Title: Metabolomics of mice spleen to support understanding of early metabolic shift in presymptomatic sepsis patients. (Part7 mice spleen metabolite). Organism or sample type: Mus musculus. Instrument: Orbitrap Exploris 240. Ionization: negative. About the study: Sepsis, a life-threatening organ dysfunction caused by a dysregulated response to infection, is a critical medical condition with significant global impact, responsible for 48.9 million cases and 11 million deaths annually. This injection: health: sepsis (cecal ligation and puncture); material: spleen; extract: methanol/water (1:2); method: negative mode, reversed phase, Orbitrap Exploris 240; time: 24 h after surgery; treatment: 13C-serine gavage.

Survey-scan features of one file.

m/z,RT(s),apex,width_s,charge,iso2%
352.151,379,8.8e4,3,-,-
255.152,379,8.6e4,3,-,-
306.146,379,8.3e4,3,-,-
342.122,379,7.1e4,3,-,-
741.405,379,6.6e4,4,-,-
287.114,379,6.4e4,3,-,-
382.048,379,6.3e4,3,-,-
727.336,380,3.5e5,3,2,-
314.209,380,2.9e5,3,-,-
544.372,380,2.1e5,3,-,-
596.305,380,1.8e5,3,1,-
560.367,380,1.6e5,5,-,-
359.172,380,8.9e4,3,-,-
806.442,380,8.4e4,3,-,-
389.186,380,7.8e4,7,-,-
333.077,380,7.6e4,3,-,-
362.054,380,6.8e4,4,-,-
480.207,380,6.3e4,4,-,-
290.115,381,4.5e5,3,-,-
834.402,381,2.6e5,3,2,-
859.444,381,2.2e5,3,2,-
621.362,381,7.4e4,3,-,-
383.230,381,6.0e4,3,-,-
165.019,381,4.0e5,5,1,-
691.817,381,3.5e5,3,2,-
121.029,381,1.6e5,7,-,-
454.195,381,1.6e5,3,-,-
437.204,381,7.1e4,3,-,-
317.126,382,5.2e5,3,-,-
625.819,382,4.6e5,3,2,-
408.063,382,3.4e5,3,-,-
505.192,382,3.3e5,3,-,-
493.304,382,2.5e5,3,-,-
427.176,382,2.3e5,3,-,-
398.034,382,1.9e5,3,-,-
691.392,382,1.6e5,3,-,-
718.411,382,9.9e4,2,-,-
769.408,382,8.9e4,3,-,-
353.036,382,8.3e4,3,-,-
701.421,382,8.0e4,2,-,-
476.217,382,6.5e4,4,-,-
498.341,382,6.3e4,6,-,-
595.271,383,3.7e5,3,-,-
517.255,383,3.6e5,3,1,46
648.301,383,3.5e5,3,2,-
331.141,383,2.5e5,3,-,-
527.286,383,2.2e5,3,-,-
402.178,383,2.0e5,3,-,-
260.104,383,1.9e5,3,-,-
481.278,383,1.7e5,3,1,-
544.274,383,1.7e5,3,1,-
762.429,383,1.6e5,3,-,-
259.130,383,1.5e5,4,-,-
679.822,383,1.4e5,3,2,-
528.268,383,1.2e5,3,-,-
833.467,383,1.2e5,3,-,-
472.058,383,8.6e4,3,-,-
485.223,383,8.3e4,3,-,-
772.458,383,7.1e4,3,-,-
364.188,383,4.4e5,3,1,73
346.181,383,1.7e5,3,-,-
401.204,383,1.4e5,3,-,-
803.367,383,1.2e5,3,2,-
393.199,383,1.2e5,3,1,-
948.955,383,1.1e5,3,-,-
463.220,383,7.7e4,5,-,-
478.181,383,6.6e4,4,-,-
444.197,384,4.8e5,3,1,-
261.088,384,4.5e5,3,1,-
344.219,384,3.8e5,3,1,-
376.209,384,1.6e5,3,-,-
772.845,384,1.5e5,3,2,-
473.208,384,1.3e5,4,-,-
438.037,384,1.0e5,3,-,-
368.177,384,9.6e4,3,-,-
407.107,384,9.4e4,2,-,-
437.252,384,7.3e4,2,-,-
913.436,384,7.3e4,3,2,-
456.294,384,7.2e4,3,-,-
458.212,384,6.4e4,3,-,-
340.118,385,4.3e5,3,-,-
709.858,385,3.8e5,3,2,-
315.096,385,2.8e5,3,-,-
690.347,385,2.6e5,3,-,-
419.042,385,1.9e5,3,-,-
336.106,385,1.4e5,2,-,-
540.261,385,1.0e5,4,1,-
374.044,385,8.5e4,3,-,-
376.040,385,6.8e4,4,-,-
507.285,385,6.6e4,3,-,-
304.130,385,3.6e5,3,1,-
406.050,385,2.6e5,3,-,-
490.232,385,8.1e4,3,-,-
628.333,385,6.9e4,3,-,-
778.459,386,2.6e5,3,1,-
555.286,386,1.8e5,2,-,-
651.302,386,1.8e5,3,2,-
563.334,386,8.1e4,3,1,-
869.920,386,7.9e4,3,2,-
483.208,386,7.4e4,3,-,-
715.824,387,5.3e5,3,2,-
407.144,387,5.0e5,3,-,-
438.073,387,3.7e5,3,-,-
428.045,387,2.0e5,3,-,-
393.076,387,1.8e5,3,-,-
761.386,387,1.8e5,3,-,-
361.138,387,1.7e5,2,-,-
383.047,387,1.4e5,3,-,-
300.135,387,1.4e5,3,-,-
548.237,387,8.5e4,3,-,-
330.204,387,4.3e5,3,-,-
332.125,387,3.3e5,3,-,-
584.255,387,1.8e5,3,-,-
334.178,387,8.5e4,5,-,-
961.982,387,7.1e4,3,-,-
314.209,388,4.6e5,3,1,-
213.964,388,2.1e5,4,-,-
428.202,388,1.4e5,3,-,-
734.839,388,1.2e5,3,2,-
427.220,388,9.9e4,3,-,-
419.241,388,8.9e4,3,-,-
378.065,389,2.9e5,3,-,-
436.134,389,2.8e5,3,-,-
487.351,389,2.6e5,3,-,-
322.141,389,2.3e5,3,-,-
848.417,389,1.9e5,3,2,-
358.117,389,1.6e5,3,-,-
780.365,389,1.1e5,3,-,-
357.214,389,1.1e5,5,-,-
343.096,389,1.1e5,3,-,-
333.068,389,9.4e4,3,-,-
348.158,389,9.0e4,5,-,-
357.164,389,8.0e4,3,-,-
428.288,389,6.2e4,3,-,-
505.307,389,2.8e5,3,-,-
890.978,389,2.1e5,3,2,-
686.830,389,1.7e5,3,-,-
368.142,389,1.7e5,3,-,-
395.161,389,1.5e5,3,-,-
571.803,389,9.2e4,3,-,-
400.151,389,6.1e4,3,-,-
456.294,390,5.2e5,3,1,-
523.263,390,5.1e5,3,-,-
375.121,390,4.3e5,3,-,-
419.197,390,3.5e5,3,1,-
396.022,390,3.5e5,3,-,-
102.949,390,3.2e5,10,-,-
371.266,390,2.2e5,3,-,-
427.257,390,1.2e5,3,-,-
361.053,390,1.2e5,3,-,-
398.018,390,1.1e5,3,-,-
385.993,390,1.0e5,3,-,-
329.115,390,9.7e4,3,-,-
292.130,390,6.5e4,3,-,-
499.239,391,5.2e5,3,1,-
318.110,391,3.8e5,3,1,-
421.223,391,3.2e5,3,1,30
596.313,391,2.3e5,3,1,-
448.242,391,1.7e5,3,1,-
790.885,391,1.2e5,3,2,-
271.166,391,1.1e5,4,-,-
431.251,391,9.9e4,3,-,-
300.099,391,9.4e4,3,-,-
507.319,391,8.5e4,3,-,-
647.381,391,7.9e4,3,-,-
649.394,391,5.3e5,3,1,-
377.133,391,4.9e5,3,1,-
363.065,391,4.1e5,3,-,-
307.130,391,3.2e5,3,-,-
331.128,391,2.6e5,3,-,-
651.303,391,2.0e5,3,2,-
353.036,391,2.0e5,3,-,-
399.273,391,1.9e5,3,-,-
388.005,391,1.8e5,3,-,-
571.278,391,1.7e5,3,-,-
404.068,391,1.5e5,3,-,-
399.115,391,1.5e5,3,-,-
580.200,391,1.5e5,3,-,-
389.013,391,1.4e5,3,-,-
365.065,391,1.2e5,3,-,-
390.002,391,1.1e5,3,-,-
431.053,391,1.1e5,3,-,-
406.067,391,1.1e5,3,-,-
550.325,391,1.1e5,2,-,-
230.997,391,1.0e5,2,-,-
391.009,391,1.0e5,3,-,-
379.109,391,9.3e4,3,-,-
362.057,391,9.0e4,3,-,-
348.118,391,8.7e4,3,-,-
723.333,391,8.3e4,3,-,-
392.068,391,7.9e4,3,-,-
355.033,391,6.8e4,3,-,-
257.049,391,6.0e4,2,-,-
443.251,392,4.1e5,3,-,-
916.460,392,4.0e5,3,3,-
440.035,392,2.2e5,3,-,-
608.368,392,2.0e5,3,-,-
362.172,392,1.5e5,22,1,-
878.117,392,1.4e5,3,3,-
409.105,392,1.2e5,3,-,-
816.426,392,1.2e5,3,-,-
550.252,392,1.1e5,11,-,-
378.203,392,1.0e5,2,-,-
358.198,392,9.2e4,3,-,-
414.236,392,8.6e4,3,-,-
430.006,392,7.8e4,3,-,-
760.426,393,1.6e5,3,-,-
366.146,393,1.1e5,2,-,-
695.303,393,8.5e4,3,-,-
483.237,393,7.5e4,3,-,-
785.899,393,6.8e4,3,2,-
528.230,393,6.8e4,3,-,-
470.298,393,6.6e4,3,-,-
406.198,393,6.6e4,5,-,-
343.199,393,3.9e5,3,1,-
867.923,393,1.6e5,3,2,-
457.192,393,8.0e4,3,-,-
423.202,393,7.3e4,3,-,-
594.351,393,6.4e4,4,-,-
501.218,393,5.9e4,3,-,-
573.764,394,1.7e5,3,-,-
833.956,394,1.2e5,3,-,-
437.045,394,8.2e4,3,-,-
402.076,394,7.7e4,3,-,-
370.138,394,7.7e4,3,-,-
430.181,394,7.5e4,3,-,-
345.157,394,6.8e4,3,-,-
574.383,395,3.2e5,3,1,-
538.245,395,2.9e5,3,2,-
654.335,395,2.8e5,3,2,-
472.058,395,2.5e5,3,1,-
366.180,395,2.4e5,3,-,-
316.188,395,2.2e5,5,-,-
441.129,395,1.9e5,2,-,-
334.178,395,1.3e5,3,-,-
462.029,395,1.3e5,3,-,-
571.314,395,3.9e5,3,-,-
375.171,395,3.6e5,3,-,-
672.362,395,2.4e5,3,-,-
624.226,395,2.0e5,3,-,-
427.060,395,1.8e5,3,-,-
395.123,395,1.6e5,3,-,-
924.933,395,1.1e5,3,-,-
417.031,395,1.1e5,3,-,-
371.041,395,8.1e4,3,-,-
725.409,395,7.4e4,3,-,-
495.047,395,6.8e4,3,-,-
576.239,396,4.3e5,3,1,28
343.096,396,3.7e5,3,-,-
413.204,396,3.7e5,3,-,-
645.811,396,3.5e5,3,2,-
357.164,396,3.2e5,3,1,-
311.159,396,3.0e5,3,-,-
456.295,396,2.5e5,3,-,-
368.036,396,2.4e5,3,-,-
333.068,396,2.1e5,3,-,-
544.372,396,2.0e5,3,-,-
403.201,396,1.7e5,5,1,-
342.088,396,1.5e5,3,-,-
345.096,396,1.5e5,3,-,-
370.033,396,1.4e5,3,-,-
386.099,396,1.3e5,3,-,-
411.084,396,1.3e5,3,-,-
615.446,396,1.3e5,2,-,-
369.044,396,1.2e5,3,-,-
359.140,396,1.1e5,3,-,-
384.099,396,1.1e5,3,-,-
379.146,396,1.0e5,3,-,-
489.027,396,1.0e5,3,-,-
203.082,396,9.5e4,4,-,-
279.148,396,8.3e4,3,-,-
335.065,396,8.1e4,3,-,-
401.070,396,7.7e4,3,-,-
485.224,396,7.5e4,5,-,-
199.182,396,7.3e4,3,-,-
702.386,396,6.9e4,3,-,-
372.099,396,6.8e4,3,-,-
376.070,396,6.6e4,3,-,-
479.190,397,4.3e5,3,1,-
462.200,397,2.6e5,3,-,-
366.146,397,2.3e5,3,-,-
475.177,397,2.3e5,3,-,-
452.171,397,2.0e5,3,1,-
660.374,397,1.8e5,3,-,-
416.194,397,1.7e5,3,1,-
570.327,397,1.3e5,3,-,-
485.260,397,1.2e5,3,-,-
272.161,397,1.1e5,3,-,-
558.387,397,9.8e4,2,-,-
647.379,397,8.8e4,3,-,-
445.231,397,7.6e4,3,-,-
400.170,397,7.4e4,3,-,-
578.356,397,6.7e4,3,-,-
517.195,397,2.2e5,3,-,-
314.209,397,1.8e5,3,-,-
467.260,397,1.2e5,3,-,-
360.214,397,1.1e5,3,-,-
350.185,397,1.1e5,3,-,-
441.191,397,1.1e5,3,-,-
545.203,397,7.8e4,3,-,-
428.202,397,6.9e4,3,-,-
555.315,398,3.0e5,4,1,-
519.208,398,1.9e5,3,-,-
348.193,398,7.1e4,3,-,-
259.130,399,4.3e5,5,-,-
390.204,399,2.2e5,5,1,-
827.394,399,9.7e4,3,2,-
229.119,399,6.0e4,3,-,-
292.130,399,3.3e5,3,-,-
360.196,399,2.5e5,3,-,-
279.084,399,2.2e5,3,-,-
494.223,399,1.6e5,3,-,-
316.188,399,1.5e5,3,-,-
440.202,399,1.4e5,3,-,-
159.066,399,1.2e5,3,-,-
791.875,399,1.1e5,2,2,-
414.186,399,1.1e5,3,-,-
260.104,399,1.0e5,3,-,-
474.190,399,9.9e4,3,-,-
391.220,400,3.8e5,3,-,-
598.271,400,2.9e5,3,1,-
520.255,400,2.7e5,3,1,-
241.119,400,2.6e5,3,-,-
428.288,400,2.0e5,3,-,-
484.278,400,2.0e5,3,-,-
904.959,400,1.3e5,3,2,-
380.230,400,1.3e5,5,1,-
547.274,400,1.3e5,3,1,-
396.212,400,1.2e5,3,-,-
428.149,400,1.1e5,3,-,-
573.764,400,9.8e4,3,-,-
387.207,400,8.2e4,3,-,-
441.175,400,8.1e4,4,-,-
464.199,400,7.9e4,3,-,-
792.474,400,6.7e4,5,1,-
590.357,400,6.1e4,3,-,-
954.803,401,3.0e5,3,3,-
916.459,401,1.6e5,3,3,-
211.018,401,1.5e5,3,-,-
671.320,401,9.8e4,3,-,-
344.183,401,9.6e4,8,-,-
586.268,401,3.3e5,3,-,-
357.164,401,2.9e5,3,-,-
883.936,401,2.8e5,3,2,-
343.096,401,2.4e5,3,-,-
576.239,401,2.2e5,3,-,-
380.062,401,2.1e5,3,-,-
368.036,401,1.8e5,3,-,-
311.159,401,1.7e5,3,-,-
225.008,401,1.3e5,7,-,-
342.088,401,1.1e5,3,-,-
386.099,401,1.0e5,3,-,-
370.034,401,1.0e5,3,-,-
411.083,401,7.4e4,3,-,-
279.148,401,7.3e4,3,-,-
384.100,401,7.3e4,3,-,-
456.081,401,6.3e4,3,-,-
330.204,402,5.0e5,3,-,-
539.291,402,4.9e5,2,-,-
364.188,402,3.5e5,3,1,12
102.949,402,3.4e5,11,-,-
409.106,402,2.7e5,3,-,-
395.037,402,1.3e5,2,-,-
432.003,402,9.9e4,3,-,-
748.359,402,8.9e4,3,-,-
419.977,402,7.7e4,3,-,-
430.006,403,3.1e5,3,-,-
334.123,403,2.3e5,3,-,-
444.197,403,1.9e5,3,-,-
580.772,403,8.3e4,4,2,-
835.397,403,7.7e4,3,-,-
316.167,404,4.5e5,3,-,-
405.251,404,3.4e5,3,1,-
341.935,404,1.2e5,6,1,-
490.181,404,1.0e5,3,-,-
331.907,404,9.1e4,4,-,-
412.165,404,6.8e4,3,-,-
371.230,404,6.6e4,3,-,-
121.029,405,1.8e5,4,-,-
545.253,405,1.2e5,3,-,-
401.241,405,8.3e4,3,-,-
334.177,405,8.2e4,4,-,-
227.104,405,8.0e4,3,-,-
350.172,405,6.1e4,5,-,-
243.135,405,3.8e5,3,-,-
320.162,405,1.8e5,3,-,-
492.197,405,1.5e5,3,-,-
229.874,405,1.3e5,17,-,-
357.128,405,1.2e5,3,-,-
414.180,405,9.7e4,3,-,-
374.222,405,8.9e4,3,-,-
452.238,405,8.7e4,3,-,-
275.106,405,6.2e4,3,-,-
399.261,406,5.0e5,3,1,-
215.868,406,4.1e5,8,-,-
125.873,406,3.4e5,8,-,-
402.021,406,2.2e5,3,-,-
660.279,406,2.2e5,3,1,-
391.149,406,1.6e5,3,-,-
345.143,406,1.2e5,3,-,-
